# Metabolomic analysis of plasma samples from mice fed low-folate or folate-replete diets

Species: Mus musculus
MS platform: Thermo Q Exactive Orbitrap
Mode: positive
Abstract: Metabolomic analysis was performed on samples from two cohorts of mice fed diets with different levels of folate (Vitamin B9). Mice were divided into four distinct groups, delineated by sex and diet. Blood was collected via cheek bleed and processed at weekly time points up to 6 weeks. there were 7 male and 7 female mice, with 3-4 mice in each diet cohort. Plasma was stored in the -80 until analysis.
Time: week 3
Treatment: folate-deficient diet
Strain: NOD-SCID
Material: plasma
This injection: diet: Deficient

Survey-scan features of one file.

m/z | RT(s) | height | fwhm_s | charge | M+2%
256.263 | 105 | 2.5e6 | 18 | - | -
239.164 | 106 | 4.5e6 | 8 | 1 | -
563.550 | 106 | 1.9e6 | 10 | 1 | -
571.358 | 106 | 1.3e6 | 17 | - | -
395.292 | 106 | 1.3e6 | 15 | - | -
550.387 | 107 | 5.0e6 | 18 | 1 | -
548.373 | 107 | 3.8e6 | 23 | - | -
790.619 | 107 | 2.2e6 | 26 | 1 | -
763.592 | 107 | 2.0e6 | 20 | - | -
538.387 | 107 | 1.9e6 | 17 | - | -
184.073 | 108 | 2.4e7 | 32 | - | -
526.377 | 108 | 8.6e6 | 25 | 1 | -
280.136 | 108 | 4.7e6 | 16 | 1 | -
125.000 | 108 | 3.7e6 | 11 | - | -
502.293 | 108 | 2.9e6 | 20 | 1 | -
526.292 | 108 | 2.8e6 | 20 | 1 | -
115.112 | 109 | 1.4e7 | 5 | 1 | -
585.270 | 109 | 2.0e6 | 14 | 1 | -
480.309 | 109 | 1.7e6 | 20 | - | -
815.631 | 109 | 1.3e6 | 25 | - | -
568.339 | 110 | 5.9e7 | 21 | 1 | -
546.356 | 110 | 2.5e7 | 23 | 1 | -
208.191 | 110 | 2.1e6 | 9 | - | -
549.375 | 110 | 1.9e6 | 15 | - | -
253.143 | 110 | 1.3e6 | 10 | 1 | -
524.371 | 112 | 1.7e8 | 24 | 1 | -
522.355 | 112 | 1.6e8 | 22 | 1 | -
191.164 | 112 | 6.4e7 | 9 | 1 | 1
156.138 | 112 | 1.7e6 | 9 | - | -
100.076 | 112 | 1.5e6 | 8 | - | -
185.077 | 112 | 1.5e6 | 32 | - | -
511.359 | 112 | 1.5e6 | 17 | - | -
173.154 | 113 | 4.8e6 | 8 | 1 | -
499.348 | 113 | 2.1e6 | 21 | - | -
163.075 | 113 | 2.0e6 | 11 | - | -
813.680 | 113 | 1.6e6 | 73 | - | -
426.357 | 113 | 1.6e6 | 15 | 1 | -
544.340 | 114 | 1.3e8 | 22 | 1 | -
570.349 | 114 | 3.4e6 | 21 | - | -
454.292 | 114 | 2.4e6 | 22 | 1 | -
